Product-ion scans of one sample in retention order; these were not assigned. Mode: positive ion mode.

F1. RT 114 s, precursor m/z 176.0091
m/z 72.990,0.030; 76.988,0.039; 77.989,0.049; 79.023,0.032; 86.003,0.323; 86.979,0.031; 87.998,0.029; 90.983,0.032; 91.946,0.023; 95.009,1.000; 95.123,0.025; 96.001,0.052; 97.007,0.026; 104.013,0.445; 109.985,0.022; 116.005,0.267; 118.002,0.031; 125.012,0.049; 136.998,0.034.

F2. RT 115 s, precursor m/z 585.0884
m/z 149.986,0.288; 167.996,0.663; 185.977,0.057; 186.007,0.948; 204.019,0.875; 205.023,0.066; 208.027,0.072; 222.029,0.693; 226.038,0.139; 228.000,0.386; 234.007,0.087; 246.011,0.607; 252.024,0.098; 264.022,0.927; 265.023,0.098; 270.031,0.330; 282.031,0.114; 288.042,0.190; 312.020,0.335; 330.032,1.000; 331.032,0.097; 337.080,0.072; 348.044,0.279; 390.032,0.083; 429.058,0.323; 447.070,0.516; 448.080,0.206; 507.082,0.092.

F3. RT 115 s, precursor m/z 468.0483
m/z 149.985,0.165; 167.996,0.649; 186.007,0.753; 187.014,0.101; 203.979,0.032; 204.017,0.971; 205.023,0.079; 222.028,0.408; 223.029,0.047; 227.965,0.031; 227.999,0.380; 245.036,0.031; 246.011,0.898; 247.012,0.065; 252.022,0.038; 264.021,1.000; 265.016,0.052; 270.028,0.258; 282.034,0.130; 284.024,0.025; 288.040,0.141; 311.017,0.027; 312.023,0.384; 313.021,0.035; 330.034,0.991; 331.035,0.099; 348.044,0.139; 391.043,0.026.

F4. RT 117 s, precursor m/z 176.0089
m/z 70.980,0.044; 76.997,0.132; 77.991,0.142; 86.005,0.665; 86.991,0.055; 95.009,1.000; 96.003,0.118; 97.010,0.046; 104.013,0.264; 116.006,0.437; 116.994,0.045; 125.011,0.119; 137.000,0.056; 146.010,0.044.

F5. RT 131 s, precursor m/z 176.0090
m/z 76.908,0.041; 76.997,0.177; 77.991,0.039; 86.004,0.630; 86.993,0.121; 94.866,0.029; 95.009,1.000; 96.006,0.123; 97.024,0.027; 99.006,0.068; 102.950,0.033; 104.013,0.414; 106.997,0.047; 107.990,0.038; 108.995,0.032; 116.006,0.300; 116.996,0.054; 118.001,0.034; 118.947,0.024; 125.012,0.061; 134.977,0.025; 138.974,0.032; 146.008,0.070.

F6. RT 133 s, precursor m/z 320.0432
m/z 83.047,0.063; 84.960,0.358; 94.043,0.108; 104.034,0.068; 120.985,0.079; 122.036,0.167; 140.044,0.101; 149.963,0.070; 159.125,0.073; 162.042,0.087; 162.974,0.065; 167.035,0.106; 168.049,0.081; 178.023,0.267; 179.034,0.154; 180.010,0.070; 180.981,0.215; 194.094,0.056; 206.021,1.000; 207.025,0.312; 209.007,0.531; 223.023,0.192; 224.033,0.677; 225.038,0.125; 226.040,0.056; 231.018,0.062; 243.000,0.064; 303.016,0.127.

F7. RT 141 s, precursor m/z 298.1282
m/z 79.019,0.057; 107.083,0.034; 115.037,0.146; 120.076,0.039; 127.968,0.041; 128.062,0.126; 129.070,0.467; 130.077,0.048; 133.063,0.106; 146.008,0.093; 147.116,0.033; 155.058,0.041; 169.064,0.066; 175.071,0.244; 179.018,0.094; 185.060,1.000; 190.074,0.038; 203.073,0.141; 205.985,0.045; 208.082,0.039; 213.052,0.084; 221.003,0.055; 221.085,0.037; 226.103,0.040; 231.062,0.047; 245.078,0.035; 263.095,0.059; 277.114,0.041.

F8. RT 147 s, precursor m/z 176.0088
m/z 76.950,0.035; 76.996,0.088; 77.990,0.039; 78.993,0.040; 86.003,0.259; 95.009,1.000; 96.006,0.040; 99.933,0.022; 104.013,0.304; 107.003,0.151; 109.989,0.089; 116.006,0.287; 116.966,0.022; 118.948,0.026; 120.869,0.028; 120.961,0.043; 125.013,0.095; 146.006,0.123.

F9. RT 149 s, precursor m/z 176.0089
m/z 69.980,0.040; 72.980,0.038; 76.995,0.186; 85.980,0.089; 86.003,0.342; 86.044,0.045; 86.993,0.122; 95.009,1.000; 95.999,0.102; 97.994,0.026; 104.014,0.217; 105.017,0.048; 107.000,0.085; 116.006,0.234; 125.011,0.063; 130.025,0.043; 146.007,0.134; 147.005,0.027.

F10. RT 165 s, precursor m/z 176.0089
m/z 76.995,0.098; 77.980,0.040; 86.003,0.458; 86.993,0.050; 87.999,0.048; 95.009,1.000; 95.997,0.156; 97.934,0.038; 99.003,0.031; 104.013,0.326; 107.000,0.140; 109.987,0.037; 116.006,0.196; 118.000,0.048; 125.010,0.074; 126.009,0.034; 146.012,0.110.

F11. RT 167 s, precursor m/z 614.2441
m/z 109.100,0.103; 149.133,0.107; 159.119,0.119; 163.147,0.199; 173.132,0.140; 187.149,0.127; 201.005,0.151; 203.021,0.193; 217.159,0.114; 219.014,0.212; 237.028,0.377; 279.039,0.119; 393.316,0.263; 403.305,0.144; 407.089,0.254; 421.313,0.654; 422.315,0.117; 425.100,1.000; 426.106,0.239; 467.110,0.626; 468.116,0.124; 485.097,0.112; 497.222,0.432; 497.730,0.152; 506.232,0.321; 506.732,0.198; 536.234,0.626; 536.730,0.176.

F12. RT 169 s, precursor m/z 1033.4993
m/z 71.050,0.095; 79.020,0.499; 83.047,0.106; 85.028,0.388; 111.044,0.041; 127.039,0.060; 129.055,1.000; 130.062,0.124; 145.047,0.095; 147.065,0.179; 148.076,0.056; 159.115,0.070; 179.144,0.045; 189.078,0.075; 203.140,0.047; 207.069,0.064; 263.169,0.054; 273.092,0.109; 309.122,0.164; 393.316,0.088; 421.314,0.079; 422.328,0.079; 439.327,0.157; 467.318,0.067; 485.323,0.133; 486.312,0.048; 519.213,0.044; 586.384,0.050.

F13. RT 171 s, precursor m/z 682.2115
m/z 185.061,0.030; 199.040,0.067; 213.055,0.654; 214.058,0.059; 215.072,0.144; 216.081,0.021; 227.070,0.073; 237.055,0.338; 238.061,0.076; 239.075,0.040; 241.050,1.000; 242.054,0.161; 255.066,0.304; 256.068,0.050; 265.049,0.026; 283.061,0.612; 284.065,0.090; 297.077,0.125; 301.072,0.775; 302.076,0.106; 315.086,0.630; 316.093,0.083; 317.101,0.021; 333.098,0.875; 334.104,0.109; 335.103,0.020; 350.129,0.023.

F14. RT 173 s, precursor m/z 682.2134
m/z 185.059,0.064; 187.087,0.035; 199.038,0.123; 209.063,0.041; 213.055,0.394; 214.058,0.107; 215.073,0.070; 216.078,0.022; 227.071,0.132; 233.111,0.023; 237.055,0.321; 238.060,0.032; 241.050,1.000; 242.056,0.123; 243.067,0.024; 255.065,0.257; 256.068,0.078; 257.033,0.024; 265.049,0.028; 283.061,0.328; 284.064,0.058; 297.076,0.129; 301.071,0.402; 315.087,0.382; 316.089,0.031; 333.098,0.451; 334.102,0.083; 474.202,0.026.

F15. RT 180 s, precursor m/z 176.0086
m/z 74.975,0.030; 76.999,0.044; 77.988,0.158; 79.023,0.040; 86.002,0.386; 86.994,0.105; 89.991,0.035; 95.009,1.000; 95.133,0.027; 96.000,0.154; 98.995,0.025; 104.015,0.378; 105.017,0.048; 107.002,0.026; 116.006,0.221; 117.005,0.025; 118.949,0.021; 118.994,0.045; 125.011,0.060; 137.005,0.036; 146.010,0.084.

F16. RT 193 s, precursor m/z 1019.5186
m/z 71.049,0.138; 79.021,0.436; 83.047,0.082; 85.029,0.316; 95.085,0.099; 111.045,0.163; 121.100,0.088; 127.039,0.105; 129.055,1.000; 135.120,0.100; 141.018,0.459; 147.066,0.145; 149.134,0.206; 163.057,0.096; 171.066,0.113; 189.163,0.164; 191.179,0.208; 201.164,0.180; 203.180,0.312; 205.195,0.185; 247.169,0.107; 287.076,0.091; 305.085,0.084; 309.121,0.114; 322.107,0.137; 323.105,0.140; 439.357,0.873; 440.361,0.173.

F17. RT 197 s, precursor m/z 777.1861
m/z 201.053,0.059; 213.055,0.022; 216.044,0.033; 227.074,0.031; 229.049,1.000; 230.055,0.225; 257.043,0.090; 258.056,0.032; 259.057,0.036; 289.071,0.678; 290.076,0.360; 291.078,0.038; 321.032,0.039; 322.049,0.022; 334.103,0.024; 427.071,0.021.

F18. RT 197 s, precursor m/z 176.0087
m/z 76.999,0.201; 86.003,0.425; 86.999,0.185; 90.001,0.171; 95.010,1.000; 95.051,0.045; 95.996,0.103; 102.950,0.037; 104.014,0.579; 105.012,0.088; 106.999,0.204; 116.005,0.619; 117.991,0.055; 125.009,0.067; 136.960,0.065; 137.933,0.059.

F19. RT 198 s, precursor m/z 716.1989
m/z 114.100,0.045; 133.104,0.047; 163.034,0.043; 175.037,0.069; 184.033,0.057; 213.054,0.055; 215.028,0.088; 220.051,0.065; 225.141,0.074; 229.048,1.000; 230.061,0.337; 231.049,0.074; 241.059,0.110; 245.029,0.057; 257.038,0.053; 259.064,0.053; 272.041,0.050; 273.083,0.071; 287.201,0.050; 289.071,0.845; 290.077,0.384; 293.053,0.052; 297.092,0.051; 299.053,0.054; 315.088,0.054; 318.333,0.047; 334.110,0.088; 555.315,0.044.

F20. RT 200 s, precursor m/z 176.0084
m/z 76.997,0.028; 77.988,0.108; 86.003,0.325; 86.992,0.229; 95.008,1.000; 95.049,0.030; 102.949,0.024; 104.014,0.371; 106.984,0.086; 106.999,0.126; 116.006,0.530; 125.013,0.107; 127.007,0.055; 128.013,0.047; 146.008,0.137; 147.008,0.095; 149.029,0.027; 152.987,0.025; 162.065,0.059; 170.995,0.030.

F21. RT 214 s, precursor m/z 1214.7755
m/z 448.278,0.037; 519.317,0.159; 520.317,0.041; 618.385,1.000; 619.388,0.358; 620.390,0.065.

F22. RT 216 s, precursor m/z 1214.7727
m/z 448.278,0.068; 473.302,0.023; 519.316,0.261; 520.319,0.054; 618.383,1.000; 619.387,0.366; 620.387,0.062.

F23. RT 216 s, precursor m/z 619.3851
m/z 157.132,0.025; 166.168,0.027; 195.002,0.023; 225.128,0.049; 236.127,0.029; 246.925,0.023; 289.188,0.056; 290.135,0.033; 316.191,0.047; 317.181,0.046; 320.372,0.023; 335.190,0.082; 402.269,0.057; 430.257,0.038; 448.277,0.211; 449.273,0.088; 450.283,0.061; 473.309,0.105; 474.313,0.039; 518.241,0.035; 518.326,0.041; 519.317,0.594; 520.318,0.159; 521.315,0.050; 554.941,0.036; 603.864,0.032; 604.366,0.027; 619.389,1.000.

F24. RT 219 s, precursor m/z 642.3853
m/z 84.080,0.148; 86.097,0.268; 143.118,0.053; 157.097,0.249; 180.138,0.183; 185.164,0.060; 198.150,0.193; 199.153,0.065; 208.132,0.515; 209.136,0.055; 210.144,0.057; 226.143,0.065; 231.149,0.062; 255.171,0.236; 259.147,0.052; 271.162,0.048; 283.167,0.254; 354.240,0.109; 402.246,0.154; 430.236,0.077; 467.330,0.054; 486.300,0.060; 501.309,0.086; 529.300,0.072; 543.323,0.117; 614.392,0.253; 615.406,0.099; 642.386,1.000.

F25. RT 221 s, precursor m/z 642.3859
m/z 72.081,0.052; 84.080,0.072; 86.096,0.241; 129.101,0.074; 144.100,0.043; 157.097,0.330; 172.097,0.049; 180.139,0.141; 185.165,0.058; 198.150,0.293; 208.133,0.531; 213.160,0.058; 226.144,0.114; 231.150,0.045; 255.172,0.282; 271.163,0.078; 283.165,0.219; 354.242,0.111; 402.240,0.128; 430.237,0.089; 486.294,0.127; 501.313,0.109; 529.304,0.153; 543.319,0.226; 544.327,0.101; 614.390,0.247; 615.401,0.052; 642.388,1.000.

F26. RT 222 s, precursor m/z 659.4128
m/z 72.081,0.040; 84.080,0.147; 86.097,0.272; 116.105,0.052; 157.098,0.271; 172.098,0.034; 180.138,0.076; 185.164,0.048; 198.148,0.173; 208.133,0.399; 213.158,0.055; 226.145,0.084; 255.170,0.151; 259.153,0.072; 271.165,0.078; 283.169,0.149; 354.247,0.068; 402.238,0.052; 486.296,0.047; 501.300,0.081; 529.305,0.100; 530.315,0.049; 543.314,0.137; 544.327,0.044; 614.391,0.194; 615.399,0.060; 642.388,1.000; 643.394,0.263.

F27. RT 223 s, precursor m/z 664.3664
m/z 163.079,0.022; 180.139,0.083; 219.104,0.022; 236.148,0.027; 247.125,0.029; 310.224,0.034; 349.189,0.110; 366.214,0.031; 370.262,0.025; 374.170,0.035; 390.310,0.026; 396.191,0.032; 408.223,0.056; 437.338,0.037; 446.268,0.025; 483.257,0.020; 489.276,0.020; 524.285,0.024; 525.252,0.025; 526.323,0.019; 561.352,0.053; 579.270,0.023; 579.338,0.027; 589.335,0.025; 607.350,0.039; 608.351,0.025; 631.253,0.026; 664.370,1.000.

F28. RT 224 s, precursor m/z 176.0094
m/z 76.971,0.090; 76.998,0.052; 77.992,0.094; 85.916,0.044; 86.001,0.179; 86.079,0.077; 86.989,0.063; 87.992,0.083; 94.989,0.080; 95.010,1.000; 101.054,0.095; 103.048,0.109; 104.014,0.298; 116.005,0.201; 118.945,0.059; 120.002,0.062; 125.009,0.158; 146.010,0.131.

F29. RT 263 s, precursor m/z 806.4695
m/z 207.067,0.013; 207.098,0.091; 208.102,0.023; 221.115,0.062; 239.125,0.409; 240.128,0.070; 379.251,0.015; 391.210,0.031; 405.226,0.107; 406.231,0.043; 409.219,0.009; 423.235,0.312; 424.238,0.084; 425.241,0.021; 589.333,0.049; 590.337,0.021; 591.359,0.008; 607.343,0.036; 608.350,0.015; 621.364,0.079; 622.360,0.024; 806.476,1.000.

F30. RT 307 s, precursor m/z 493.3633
m/z 80.048,0.017; 83.087,0.016; 94.065,0.014; 98.061,0.017; 101.986,0.015; 122.059,0.021; 125.022,0.067; 126.053,0.015; 134.061,0.014; 150.050,0.054; 178.050,0.032; 198.076,0.019; 226.072,0.041; 269.070,0.017; 269.111,0.028; 270.107,0.013; 282.317,0.618; 283.319,0.115; 296.742,0.013; 298.307,0.075; 299.320,0.015; 365.993,0.021; 366.338,0.040; 367.340,0.020; 374.292,0.017; 379.803,0.013; 475.352,0.019; 493.364,1.000.

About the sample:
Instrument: Maxis II HD Bruker q-TOF
Study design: A spectral library of natural product standards from the NIH NGC collection, analysed by untargeted LC-MS/MS in positive ionization mode. Each run is a pooled well of pure compounds from a 96-well plate, so there are no experimental groups to compare.
Sample: run type: standard; material: methyl 2-(9,10a-dihydroxy-4a-methoxy-1-methyl-5,10-dioxo-3,4-dihydro-1H-benzo[g]isochromen-3-yl)acetate
Title: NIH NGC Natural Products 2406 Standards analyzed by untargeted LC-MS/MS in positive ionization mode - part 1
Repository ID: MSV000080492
